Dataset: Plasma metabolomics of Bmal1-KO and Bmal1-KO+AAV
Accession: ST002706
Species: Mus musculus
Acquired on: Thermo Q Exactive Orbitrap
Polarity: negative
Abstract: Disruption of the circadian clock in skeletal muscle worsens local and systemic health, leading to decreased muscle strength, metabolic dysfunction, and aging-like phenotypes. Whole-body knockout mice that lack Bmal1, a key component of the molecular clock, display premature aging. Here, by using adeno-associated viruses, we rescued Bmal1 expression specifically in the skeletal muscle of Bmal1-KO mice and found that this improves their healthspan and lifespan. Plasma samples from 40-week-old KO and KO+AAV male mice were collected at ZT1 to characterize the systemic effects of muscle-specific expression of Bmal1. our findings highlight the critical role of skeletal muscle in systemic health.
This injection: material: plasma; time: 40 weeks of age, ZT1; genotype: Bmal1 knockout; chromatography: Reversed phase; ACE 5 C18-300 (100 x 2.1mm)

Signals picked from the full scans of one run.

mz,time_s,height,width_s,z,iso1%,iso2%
844.342,50,1.3e5,3,-,-,-
298.981,50,1.2e5,3,-,-,-
180.972,50,1.2e5,2,-,-,-
276.999,50,9.7e4,2,-,-,-
539.810,50,9.6e4,1,-,-,-
146.946,50,5.6e5,7,-,-,-
261.026,50,5.5e5,3,-,-,-
198.983,50,4.2e5,3,-,-,-
377.085,50,4.1e5,3,-,-,-
239.011,50,3.3e5,6,-,-,-
225.049,50,3.2e5,5,-,-,-
285.004,50,1.0e5,3,-,-,-
412.718,50,9.5e4,2,-,-,-
111.020,50,1.0e5,2,-,-,-
115.004,50,6.1e5,3,-,-,-
100.004,50,5.3e5,3,-,-,-
306.968,50,5.2e5,2,-,-,-
178.975,50,2.6e5,3,-,-,-
306.932,50,1.7e5,2,-,-,-
336.788,50,1.3e5,6,-,-,-
212.022,50,1.1e5,3,-,-,-
252.988,50,9.4e4,4,-,-,-
514.612,50,9.3e4,3,-,-,-
164.836,51,3.7e5,5,-,-,-
201.053,51,2.7e5,3,-,-,-
140.986,51,4.9e5,3,-,-,-
521.765,51,1.3e5,2,-,-,-
354.929,51,9.9e4,2,-,-,-
158.033,51,6.5e5,3,-,-,-
97.004,51,3.8e5,3,-,-,-
294.803,51,3.2e5,6,-,-,-
294.973,51,1.9e5,5,-,-,-
327.921,51,1.7e5,2,-,-,-
519.768,51,1.4e5,3,-,-,-
276.947,51,1.3e5,3,-,-,-
575.729,51,1.2e5,2,-,-,-
242.042,51,1.2e5,1,-,-,-
198.840,51,1.0e5,2,-,-,-
579.723,51,1.0e5,2,-,-,-
533.745,51,9.8e4,3,-,-,-
501.797,51,9.4e4,2,-,-,-
290.925,51,5.0e5,3,-,-,-
184.061,51,4.0e5,2,-,-,-
308.930,51,3.7e5,3,-,-,-
140.010,51,3.5e5,3,-,-,-
269.962,51,1.6e5,2,-,-,-
312.924,51,1.2e5,2,-,-,-
212.887,51,1.0e5,2,-,-,-
306.899,51,1.0e5,2,-,-,-
166.029,51,9.6e4,2,-,-,-
152.048,51,7.9e5,3,-,-,-
288.928,51,7.9e5,3,-,-,-
274.951,51,6.2e5,3,-,-,-
310.927,51,3.8e5,3,-,-,-
330.912,51,2.1e5,2,-,-,-
348.883,51,1.9e5,2,-,-,-
332.909,51,1.8e5,3,-,-,-
296.969,51,1.8e5,3,-,-,-
324.904,51,1.8e5,2,-,-,-
517.771,51,1.8e5,2,-,-,-
326.901,51,1.7e5,3,-,-,-
162.077,51,1.5e5,1,-,-,-
325.924,51,1.4e5,2,-,-,-
459.812,51,1.4e5,1,-,-,-
282.983,51,1.2e5,3,-,-,-
304.901,51,1.2e5,3,-,-,-
351.057,51,1.1e5,2,-,-,-
461.809,51,1.1e5,2,-,-,-
285.936,51,9.3e4,2,-,-,-
278.829,52,4.4e5,6,-,-,-
276.832,52,3.9e5,7,-,-,-
154.045,52,3.0e5,2,-,-,-
171.077,52,2.4e5,3,-,-,-
230.969,52,1.9e5,3,-,-,-
346.886,52,1.9e5,2,-,-,-
267.965,52,1.5e5,2,-,-,-
577.726,52,1.3e5,2,-,-,-
343.895,52,1.3e5,2,-,-,-
292.922,52,1.2e5,2,-,-,-
259.022,52,7.4e5,3,-,-,-
159.077,52,7.4e5,3,1,10,-
160.061,52,5.2e5,4,-,-,-
209.961,52,1.2e5,3,-,-,-
312.943,52,1.2e5,6,-,-,-
257.064,52,1.1e5,3,-,-,-
535.742,52,9.7e4,2,-,-,-
102.056,52,9.7e4,1,-,-,-
85.029,52,3.4e5,4,-,-,-
292.806,52,2.4e5,6,-,-,-
153.030,52,2.0e5,3,-,-,-
186.978,52,1.3e5,3,-,-,-
250.974,52,1.2e5,4,-,-,-
225.024,52,1.2e5,2,-,-,-
254.982,52,1.2e5,5,-,-,-
218.874,52,4.6e5,7,-,-,-
220.871,52,4.4e5,6,-,-,-
349.919,52,2.2e5,2,-,-,-
234.848,52,2.0e5,6,-,-,-
293.957,52,1.2e5,2,-,-,-
347.921,52,1.1e5,2,-,-,-
334.791,52,1.0e5,4,-,-,-
149.009,52,4.2e5,3,-,-,-
248.978,52,3.3e5,4,-,-,-
228.995,52,2.7e5,5,-,-,-
184.074,52,2.1e5,2,-,-,-
291.960,52,2.0e5,2,-,-,-
289.963,52,1.8e5,2,-,-,-
365.892,52,1.4e5,2,-,-,-
178.039,52,1.2e5,2,-,-,-
367.889,52,1.2e5,2,-,-,-
215.360,52,1.1e5,1,-,-,-
168.033,53,1.1e5,3,-,-,-
82.954,53,9.9e4,3,-,-,-
283.054,53,2.3e5,5,-,-,-
236.845,53,2.0e5,6,-,-,-
201.802,53,1.9e5,5,-,-,-
300.039,53,1.8e5,5,-,-,-
222.867,53,1.5e5,6,-,-,-
170.944,53,1.5e5,5,-,-,-
307.934,53,1.4e5,2,-,-,-
152.986,53,1.4e5,3,-,-,-
351.915,53,1.3e5,2,-,-,-
189.088,53,1.1e5,3,-,-,-
363.895,53,9.6e4,2,-,-,-
305.937,53,9.3e4,2,-,-,-
199.805,53,8.1e5,6,-,-,-
104.954,53,7.9e5,8,-,-,-
162.978,53,7.8e5,3,-,-,-
183.006,53,4.8e5,4,-,-,-
280.826,53,2.6e5,6,-,-,-
296.800,53,1.8e5,6,-,-,-
120.928,53,1.8e5,7,-,-,-
288.858,53,1.2e5,3,-,-,-
189.989,53,1.2e5,3,-,-,-
352.762,53,1.2e5,6,-,-,-
241.921,53,9.8e4,3,-,-,-
350.765,53,9.5e4,2,-,-,-
285.083,53,2.8e5,3,-,-,-
286.861,53,1.2e5,5,-,-,-
180.033,53,1.1e5,5,-,-,-
286.955,53,1.1e5,3,-,-,-
230.899,53,1.0e5,4,-,-,-
220.936,53,1.0e5,3,-,-,-
132.030,53,5.8e5,11,-,-,-
164.975,53,2.4e5,3,-,-,-
185.003,53,1.6e5,3,-,-,-
168.934,54,1.3e5,3,-,-,-
114.019,54,1.1e5,3,-,-,-
291.066,54,1.7e5,2,-,-,-
228.902,54,1.6e5,5,-,-,-
329.108,54,1.2e5,3,-,-,-
369.067,54,9.8e4,3,-,-,-
193.815,54,9.6e4,6,-,-,-
110.970,54,3.2e5,6,-,-,-
338.785,54,1.0e5,2,-,-,-
207.004,54,6.9e5,3,1,4,36
255.072,54,6.6e5,2,1,10,-
166.975,54,1.4e5,3,-,-,-
359.119,54,1.0e5,3,-,-,-
200.965,54,6.8e5,6,-,-,-
134.964,55,4.0e5,2,-,-,-
264.963,55,1.2e5,2,-,-,-
181.071,55,1.1e5,2,-,-,-
171.043,55,6.4e5,3,-,-,-
173.040,55,2.5e5,2,-,-,-
190.926,55,1.5e5,2,-,-,-
275.054,55,1.3e5,3,-,-,-
192.923,55,1.3e5,2,-,-,-
186.983,55,1.3e5,2,-,-,-
245.007,55,9.8e4,2,-,-,-
184.986,55,4.5e5,3,-,-,-
143.046,55,1.1e5,2,-,-,-
272.055,55,9.5e4,1,-,-,-
550.872,55,9.4e4,1,-,-,-
226.996,55,4.8e5,3,-,-,-
468.935,55,3.0e5,2,-,-,-
472.946,55,2.4e5,2,-,-,-
452.962,55,2.3e5,1,-,-,-
488.920,55,2.3e5,2,-,-,-
320.076,55,2.2e5,3,-,-,-
548.875,55,1.7e5,1,-,-,-
546.878,55,1.6e5,1,-,-,-
606.834,55,1.2e5,1,-,-,-
532.902,55,1.2e5,1,-,-,-
154.919,55,1.1e5,3,-,-,-
564.848,55,1.0e5,1,-,-,-
526.894,55,9.3e4,1,-,-,-
414.988,55,5.1e5,2,-,-,-
466.938,55,3.7e5,2,-,-,-
450.964,55,3.5e5,2,-,-,-
430.960,55,3.5e5,2,-,-,-
173.009,55,2.9e5,5,-,-,-
159.010,55,2.8e5,2,-,-,-
490.917,55,1.9e5,1,-,-,-
416.984,55,1.8e5,2,-,-,-
474.943,55,1.8e5,1,-,-,-
432.957,55,1.7e5,1,-,-,-
402.972,55,1.7e5,2,-,-,-
208.986,55,1.6e5,2,-,-,-
239.065,55,1.5e5,2,-,-,-
482.911,55,1.4e5,2,-,-,-
484.909,55,1.4e5,1,-,-,-
524.896,55,1.3e5,1,-,-,-
753.021,55,1.1e5,1,-,-,-
530.904,55,1.0e5,1,-,-,-
426.950,55,1.0e5,2,-,-,-
357.028,56,9.0e5,2,1,12,-
233.077,56,8.6e5,3,1,10,-
377.085,56,5.8e5,2,1,13,28
373.002,56,5.3e5,3,-,-,-
687.074,56,3.6e5,2,1,25,-
693.083,56,2.8e5,1,-,-,-
709.057,56,2.7e5,2,1,22,-
352.967,56,1.8e5,1,-,-,-
388.997,56,1.8e5,2,-,-,-
725.030,56,1.6e5,1,-,-,-
337.050,56,1.5e5,2,-,-,-
731.038,56,1.4e5,1,-,-,-
354.963,56,1.3e5,1,-,-,-
715.065,56,1.2e5,1,-,-,-
371.023,56,5.8e5,2,1,11,28
295.007,56,4.9e5,2,-,-,-
386.998,56,4.9e5,2,-,-,-
671.101,56,4.4e5,2,1,18,-
189.052,56,3.0e5,2,-,-,-
241.012,56,2.7e5,3,-,-,-
424.953,56,2.2e5,2,-,-,-
310.983,56,2.0e5,1,-,-,-
297.004,56,1.5e5,2,-,-,-
703.050,56,1.3e5,1,-,-,-
370.937,56,1.2e5,1,-,-,-
368.939,56,1.2e5,1,-,-,-
215.360,56,1.1e5,2,-,-,-
225.028,56,1.1e5,2,-,-,-
649.119,56,8.8e5,2,1,23,-
665.094,56,5.7e5,2,1,29,-
258.074,56,4.8e5,2,-,-,-
573.104,56,2.9e5,2,-,-,-
253.022,56,2.8e5,2,-,-,-
261.019,56,2.1e5,5,-,-,-
366.107,56,2.0e5,2,-,-,-
681.065,56,1.7e5,2,1,38,-
425.044,56,1.7e5,2,-,-,-
589.076,56,1.7e5,2,-,-,-
199.969,56,1.3e5,3,-,-,-
174.040,56,1.2e5,1,-,-,-
245.979,56,1.2e5,1,-,-,-
167.046,56,1.2e5,1,-,-,-
595.085,56,1.1e5,1,-,-,-
540.048,56,1.0e5,1,-,-,-
205.035,56,9.4e4,3,-,-,-
337.095,56,2.8e5,2,-,-,-
273.025,56,2.5e5,2,-,-,-
290.576,56,1.7e5,2,-,-,-
171.077,56,1.7e5,1,-,-,-
302.057,56,1.6e5,2,-,-,-
401.952,56,1.4e5,2,-,-,-
86.023,56,1.1e5,1,-,-,-
395.129,56,1.0e5,1,-,-,-
551.120,56,5.4e5,2,1,26,-
207.014,56,4.3e5,7,-,-,-
263.058,56,3.7e5,2,-,-,-
188.020,56,3.6e5,2,-,-,-
567.093,56,2.9e5,2,-,-,-
111.020,56,2.2e5,2,-,-,-
140.968,56,1.8e5,2,-,-,-
115.040,56,1.7e5,6,-,-,-
349.040,56,1.5e5,2,-,-,-
979.162,56,1.5e5,5,-,-,-
185.057,56,1.1e5,2,-,-,-
802.168,56,9.9e4,1,-,-,-
190.072,56,9.7e4,2,-,-,-
275.021,56,9.5e4,1,-,-,-
403.062,56,4.1e5,4,-,-,-
466.117,56,2.2e5,2,-,-,-
154.965,56,2.0e5,2,-,-,-
780.188,56,1.9e5,2,-,-,-
168.035,56,1.9e5,2,-,-,-
277.038,56,1.7e5,1,-,-,-
524.074,56,1.5e5,1,-,-,-
368.108,56,1.4e5,2,-,-,-
173.093,56,1.3e5,2,-,-,-
460.109,56,1.3e5,1,-,-,-
233.155,56,1.1e5,1,-,-,-
133.992,57,7.4e5,2,-,-,-
444.135,57,6.1e5,2,-,-,-
166.039,57,6.1e5,2,-,-,-
529.139,57,5.5e5,2,1,18,-
287.053,57,5.2e5,2,-,-,-
758.205,57,4.1e5,2,-,-,-
194.997,57,1.8e5,2,-,-,-
796.160,57,1.4e5,2,-,-,-
102.019,57,1.3e5,1,-,-,-
199.019,57,4.1e5,3,-,-,-
659.081,57,2.6e5,3,-,-,-
189.087,57,2.5e5,2,-,-,-
411.031,57,2.2e5,1,-,-,-
736.225,57,7.5e5,3,1,31,-
651.096,57,1.6e5,1,-,-,-
245.077,57,2.7e5,3,-,-,-
133.081,57,2.1e5,2,-,-,-
658.065,57,4.3e5,3,-,-,-
426.081,57,1.6e5,3,-,-,-
607.130,58,8.7e5,3,1,28,-
341.998,58,7.5e5,4,-,-,-
629.108,58,5.9e5,3,-,-,-
291.509,58,4.0e5,3,-,-,-
110.958,58,3.1e5,2,-,-,-
114.055,58,3.0e5,7,-,-,-
637.090,58,2.9e5,3,-,-,-
86.024,58,2.9e5,1,-,-,-
159.114,58,1.8e5,1,-,-,-
190.017,58,1.8e5,3,-,-,-
714.242,58,3.2e5,2,-,-,-
187.072,58,2.4e5,3,-,-,-
87.031,58,1.8e5,1,-,-,-
203.103,58,1.9e5,2,-,-,-
72.897,58,1.8e5,3,-,-,-
112.040,58,9.9e4,3,-,-,-
96.960,58,3.7e5,4,-,-,-
157.098,58,3.6e5,7,-,-,-
101.047,58,1.0e5,2,-,-,-
289.068,58,5.1e5,5,-,-,-
636.084,58,5.0e5,3,-,-,-
158.046,58,2.0e5,2,-,-,-
290.557,59,6.7e5,2,-,-,-
317.045,59,3.1e5,4,-,-,-
86.024,59,2.9e5,1,-,-,-
417.082,59,2.3e5,4,-,-,-
295.091,59,2.2e5,4,-,-,-
143.082,59,1.8e5,1,-,-,-
957.182,59,3.5e5,9,-,-,-
942.214,59,2.8e5,7,-,-,-
290.668,59,2.8e5,4,-,-,-
963.191,59,2.4e5,2,-,-,-
357.029,59,2.1e5,2,-,-,-
290.575,59,8.6e5,2,-,-,-
96.959,59,4.2e5,3,-,-,-
290.656,59,2.7e5,2,-,-,-
941.210,59,5.5e5,9,-,-,-
623.131,59,4.2e5,8,-,-,-
86.024,59,2.1e5,1,-,-,-
88.036,59,1.7e5,1,-,-,-
647.085,60,2.6e5,3,-,-,-
337.050,60,2.3e5,3,-,-,-
355.995,60,2.1e5,2,-,-,-
742.205,60,1.4e5,1,-,-,-
121.039,60,7.4e5,3,-,-,-
196.075,60,3.2e5,2,-,-,-
306.088,60,2.6e5,2,-,-,-
720.221,60,1.7e5,2,-,-,-
299.098,60,3.5e5,3,-,-,-
146.082,60,2.5e5,2,-,-,-
261.058,60,2.2e5,2,-,-,-
183.006,60,2.2e5,1,-,-,-
117.019,60,2.0e5,2,-,-,-
951.171,60,1.7e5,2,-,-,-
645.087,60,3.4e5,4,-,-,-
254.981,60,2.7e5,4,-,-,-
915.803,60,2.0e5,3,-,-,-
416.098,60,1.6e5,3,-,-,-
203.037,60,1.3e5,2,-,-,-
176.993,60,8.5e5,4,-,-,-
281.034,60,3.8e5,3,-,-,-
187.022,60,2.3e5,4,-,-,-
142.998,60,2.1e5,3,-,-,-
208.986,60,2.1e5,2,-,-,-
270.947,60,1.7e5,3,-,-,-
937.199,60,1.6e5,4,-,-,-
173.009,61,7.7e5,3,-,-,-
99.008,61,7.7e5,3,-,-,-
452.187,61,7.3e5,3,1,34,-
744.279,61,6.9e5,3,1,33,-
356.991,61,4.9e5,4,-,-,-
163.025,61,4.9e5,6,-,-,-
311.060,61,4.7e5,3,-,-,-
178.990,61,2.8e5,3,-,-,-
921.229,61,2.5e5,7,-,-,-
474.169,61,1.7e5,2,-,-,-
899.252,61,1.7e5,5,-,-,-
192.967,61,1.3e5,2,-,-,-
239.076,61,1.1e5,2,-,-,-
607.163,61,8.1e5,8,-,-,-
766.261,61,3.7e5,3,1,20,-
111.008,61,3.2e5,3,-,-,-
913.220,61,3.1e5,6,-,-,-
171.077,61,3.9e5,3,-,-,-
390.052,61,2.3e5,3,-,-,-
219.015,61,1.4e5,3,-,-,-
85.029,61,1.8e5,1,-,-,-
898.245,61,4.2e5,7,-,-,-
88.036,61,1.9e5,2,-,-,-
920.230,62,6.3e5,8,-,-,-
358.043,62,3.1e5,2,-,-,-
272.945,62,1.5e5,3,-,-,-
417.083,62,1.4e5,1,-,-,-
935.199,62,6.7e5,8,-,-,-
155.046,62,3.2e5,3,-,-,-
290.563,62,3.1e5,1,-,-,-
233.047,62,2.9e5,4,-,-,-
